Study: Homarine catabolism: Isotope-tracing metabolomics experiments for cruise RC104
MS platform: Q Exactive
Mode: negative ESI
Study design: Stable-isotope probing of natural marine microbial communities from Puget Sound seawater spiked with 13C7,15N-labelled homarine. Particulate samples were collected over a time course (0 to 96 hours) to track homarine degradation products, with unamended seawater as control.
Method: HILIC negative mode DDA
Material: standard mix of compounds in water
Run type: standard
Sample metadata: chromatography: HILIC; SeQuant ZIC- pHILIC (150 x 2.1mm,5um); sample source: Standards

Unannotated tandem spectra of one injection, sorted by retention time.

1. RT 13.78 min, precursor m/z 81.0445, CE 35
51.9132/1, 64.0181/4, 65.0133/17, 78.9579/2, 81.0446/100

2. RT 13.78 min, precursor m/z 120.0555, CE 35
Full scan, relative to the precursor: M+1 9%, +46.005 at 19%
59.8874/1, 61.9872/4, 65.0133/4, 65.9973/2, 79.0290/3, 90.8861/1
93.0083/1, 94.9919/10, 105.0319/3, 120.0556/100

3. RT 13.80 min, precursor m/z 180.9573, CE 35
74.9925/100, 140.9645/44, 158.9751/16, 180.9571/4

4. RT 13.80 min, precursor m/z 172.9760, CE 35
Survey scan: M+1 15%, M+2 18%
74.9926/48, 90.9702/18, 132.9833/100, 154.9468/15, 154.9588/27, 172.9761/87

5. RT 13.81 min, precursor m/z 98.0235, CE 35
50.0014/2, 54.9403/3, 71.0933/2, 98.0235/100

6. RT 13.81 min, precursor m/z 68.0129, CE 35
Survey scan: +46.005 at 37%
50.0024/35, 65.9973/2, 68.0129/100

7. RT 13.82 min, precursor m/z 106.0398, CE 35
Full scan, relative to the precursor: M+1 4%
59.9953/1, 64.0180/12, 65.0133/15, 79.0289/1, 102.9221/1, 103.9191/1
106.0399/100

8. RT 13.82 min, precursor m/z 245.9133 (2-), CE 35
66.4512/5, 74.9926/44, 75.4343/5, 76.9900/7, 101.6769/5, 106.1001/5
138.1088/5, 172.8097/6, 214.6617/6, 216.4585/14, 216.4715/34, 219.9341/42
219.9447/8, 220.4343/9, 228.4512/7, 228.9510/7, 232.9235/100, 233.4238/25
241.4419/11, 241.9402/20, 242.4408/12, 245.9140/16, 254.9312/18, 255.4301/6
338.8965/8, 339.8980/6, 374.9738/6, 382.8837/8

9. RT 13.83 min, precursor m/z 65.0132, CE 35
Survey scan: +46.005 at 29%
64.0054/2, 64.9690/1, 65.0133/100

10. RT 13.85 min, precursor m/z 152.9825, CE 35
57.8908/2, 68.9721/2, 69.0015/2, 69.0276/1, 71.9149/2, 74.9925/11
78.9575/1, 80.9639/4, 82.0287/2, 126.9933/2, 134.9596/4, 152.9826/100

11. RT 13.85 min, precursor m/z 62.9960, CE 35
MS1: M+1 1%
60.9919/1, 62.9961/100

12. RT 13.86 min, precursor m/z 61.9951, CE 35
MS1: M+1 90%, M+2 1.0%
61.9871/100, 61.9951/24

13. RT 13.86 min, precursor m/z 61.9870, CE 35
60.9919/1, 61.9871/100, 61.9951/24

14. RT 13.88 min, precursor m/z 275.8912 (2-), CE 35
72.5060/6, 72.5381/6, 74.9926/11, 190.9743/13, 209.9501/14, 221.7650/11
223.9320/7, 236.9219/43, 236.9351/8, 237.4223/10, 245.9270/6, 249.4306/7
249.9118/100, 249.9288/16, 249.9429/6, 249.9659/35, 250.4123/20, 253.9126/15
258.9282/8, 262.4182/14, 262.8886/7, 262.9037/25, 262.9149/27, 271.9059/29
272.4073/7, 275.8926/8, 280.1257/6, 429.8531/7

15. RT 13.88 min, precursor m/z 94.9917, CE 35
76.9688/100, 94.9918/35

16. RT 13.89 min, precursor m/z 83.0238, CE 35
65.0133/1, 83.0238/100

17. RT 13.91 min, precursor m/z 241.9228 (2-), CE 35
55.3416/10, 67.4318/9, 73.1190/10, 74.9926/80, 75.0292/11, 75.9933/13
76.9904/12, 84.0564/10, 97.5712/12, 104.9453/13, 107.1123/10, 132.5398/11
153.3358/10, 195.9196/17, 202.9539/12, 215.9433/23, 216.4434/25, 221.2040/35
228.9046/22, 228.9214/14, 228.9331/81, 228.9435/15, 229.4337/27, 237.9384/11
241.9228/100, 335.3213/11, 356.8930/13, 374.0056/13

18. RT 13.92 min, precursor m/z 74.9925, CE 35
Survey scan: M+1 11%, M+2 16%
74.9926/100

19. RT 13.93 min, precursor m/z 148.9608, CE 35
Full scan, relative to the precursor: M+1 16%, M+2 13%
74.9926/60, 148.9609/100

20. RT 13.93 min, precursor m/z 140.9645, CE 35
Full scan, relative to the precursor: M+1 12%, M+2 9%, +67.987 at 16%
63.9613/4, 74.9926/100

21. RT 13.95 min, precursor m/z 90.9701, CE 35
50.0024/4, 59.9661/1, 64.0181/1, 71.9863/1, 72.9224/1, 74.9895/7
90.9701/100

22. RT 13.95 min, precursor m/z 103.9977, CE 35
60.0079/100, 61.0176/18, 72.1034/20

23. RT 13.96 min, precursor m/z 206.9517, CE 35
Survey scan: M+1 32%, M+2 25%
74.9926/2, 132.9832/6, 206.9518/100

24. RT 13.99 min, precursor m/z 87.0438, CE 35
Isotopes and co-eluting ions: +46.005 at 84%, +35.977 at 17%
50.8886/5, 59.3273/6, 63.5562/4, 66.1970/5, 66.9019/4, 71.4762/4
75.1201/4, 85.2676/4, 87.0439/100

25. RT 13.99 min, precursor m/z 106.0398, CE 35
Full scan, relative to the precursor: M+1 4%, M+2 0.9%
59.9953/1, 64.0181/11, 65.0133/14, 79.0289/1, 102.9221/1, 103.9190/1
106.0399/100

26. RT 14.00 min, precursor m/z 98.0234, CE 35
53.0930/2, 69.1748/3, 69.2361/2, 75.2016/3, 75.2803/3, 82.3559/3
90.7123/3, 98.0235/100

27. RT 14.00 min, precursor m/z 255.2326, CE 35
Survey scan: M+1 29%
74.9925/2, 76.9901/1, 148.9608/1, 172.9758/1, 173.9767/1, 174.9404/1
188.9535/1, 192.9514/1, 202.9543/1, 207.9482/1, 214.9325/1, 215.9432/1
218.9298/2, 224.9598/1, 228.9331/2, 228.9441/1, 240.9122/1, 241.9108/2
241.9229/4, 242.9219/2, 250.9400/1, 255.2328/100

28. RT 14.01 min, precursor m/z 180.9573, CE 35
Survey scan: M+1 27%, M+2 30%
74.9926/100, 140.9646/43, 158.9753/16

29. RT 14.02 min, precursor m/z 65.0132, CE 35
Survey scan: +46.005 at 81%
64.0054/2, 64.9691/1, 65.0133/100

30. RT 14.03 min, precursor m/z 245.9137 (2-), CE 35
74.9926/64, 75.9935/9, 84.9217/7, 86.0009/6, 108.9817/7, 116.3361/6
178.5863/6, 199.9375/9, 210.9284/8, 212.9273/10, 217.7662/32, 219.9341/27
219.9447/7, 220.4346/10, 228.9505/15, 232.9234/100, 233.4242/34, 241.4410/8
241.9403/20, 242.9586/7, 245.9130/14, 254.4311/8, 254.9304/17, 255.4320/8
267.9196/9, 291.1009/6, 338.8969/19, 460.0953/7

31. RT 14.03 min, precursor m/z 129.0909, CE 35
57.0445/22, 59.0126/22, 63.9685/20, 65.0133/24, 89.0133/25, 111.0228/24
124.9957/18, 129.0911/100

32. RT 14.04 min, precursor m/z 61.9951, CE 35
61.9871/100, 61.9951/24

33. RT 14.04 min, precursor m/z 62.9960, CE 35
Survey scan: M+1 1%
60.9919/1, 62.9961/100

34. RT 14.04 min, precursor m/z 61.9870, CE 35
61.9871/100, 61.9952/23

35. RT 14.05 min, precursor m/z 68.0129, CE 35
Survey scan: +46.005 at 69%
50.0024/35, 65.9973/3, 68.0129/100

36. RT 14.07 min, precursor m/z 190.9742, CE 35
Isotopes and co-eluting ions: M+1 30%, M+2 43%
74.9925/1, 76.9901/1, 90.9701/5, 132.9834/1, 134.9807/1, 150.9584/5
164.9386/14, 168.9602/1, 176.9376/1, 190.9741/100

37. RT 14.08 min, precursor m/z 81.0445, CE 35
64.0181/4, 65.0133/16, 78.9577/2, 79.1075/1, 81.0446/100

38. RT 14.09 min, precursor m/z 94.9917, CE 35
76.9688/100, 94.9917/46

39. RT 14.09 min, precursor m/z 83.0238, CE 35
59.0906/1, 65.0133/2, 72.0808/1, 83.0238/100

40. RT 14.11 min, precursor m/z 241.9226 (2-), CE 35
61.1638/9, 63.4104/10, 66.2178/8, 66.2568/8, 66.4500/10, 69.0427/10
74.9926/75, 75.1992/9, 95.2110/8, 109.1955/8, 175.9744/15, 197.7718/9
202.9542/15, 210.6007/9, 215.9433/30, 216.4436/20, 220.0000/8, 220.0114/40
221.8988/18, 228.9049/13, 228.9332/78, 229.4333/33, 237.9111/10, 241.9230/100
250.9388/14, 273.9321/11, 418.8102/11, 431.8298/10

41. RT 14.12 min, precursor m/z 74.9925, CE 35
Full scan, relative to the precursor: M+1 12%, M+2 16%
74.9926/100

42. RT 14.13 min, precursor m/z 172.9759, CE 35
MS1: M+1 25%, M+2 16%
74.9926/52, 90.9701/25, 132.0558/5, 132.9832/100, 154.9469/14, 154.9588/40
172.9760/94

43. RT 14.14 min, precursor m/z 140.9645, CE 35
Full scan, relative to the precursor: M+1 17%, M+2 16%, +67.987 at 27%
63.9612/5, 74.9926/100

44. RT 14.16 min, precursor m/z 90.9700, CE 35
50.0024/3, 58.9217/1, 74.9896/8, 90.9701/100

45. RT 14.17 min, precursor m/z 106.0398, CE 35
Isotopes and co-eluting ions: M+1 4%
59.9953/2, 64.0181/11, 65.0133/14, 79.0290/1, 87.9241/1, 102.9221/1
103.9190/1, 106.0399/100

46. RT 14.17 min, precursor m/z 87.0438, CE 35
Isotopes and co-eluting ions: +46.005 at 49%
53.6718/5, 70.6322/5, 75.0942/5, 87.0439/100

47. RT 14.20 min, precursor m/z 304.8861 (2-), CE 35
74.9927/11, 221.4788/16, 238.9482/23, 252.9271/7, 252.9608/15, 256.9117/13
257.4143/7, 264.9282/16, 264.9436/22, 265.9155/24, 265.9308/8, 266.4185/11
269.9020/100, 270.4023/38, 278.4192/8, 278.9192/24, 278.9406/19, 279.4184/15
291.4095/7, 291.8812/7, 291.8951/24, 291.9109/12, 295.8994/7, 304.8881/21
322.9337/15, 330.8976/9, 330.9159/12, 348.9111/10

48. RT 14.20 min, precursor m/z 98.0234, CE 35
65.1246/3, 69.0082/3, 75.2093/3, 78.5134/3, 82.1444/3, 98.0235/100

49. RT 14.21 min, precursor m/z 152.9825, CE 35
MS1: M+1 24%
58.0286/1, 59.9307/1, 74.9926/8, 94.9917/2, 122.1051/1, 133.0706/1
134.9597/3, 134.9720/1, 152.9826/100

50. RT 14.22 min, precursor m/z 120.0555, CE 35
61.9871/6, 83.0049/2, 94.9919/24, 120.0556/100

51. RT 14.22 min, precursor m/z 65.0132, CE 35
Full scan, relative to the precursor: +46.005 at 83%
63.9612/1, 64.0054/3, 64.9690/2, 65.0133/100
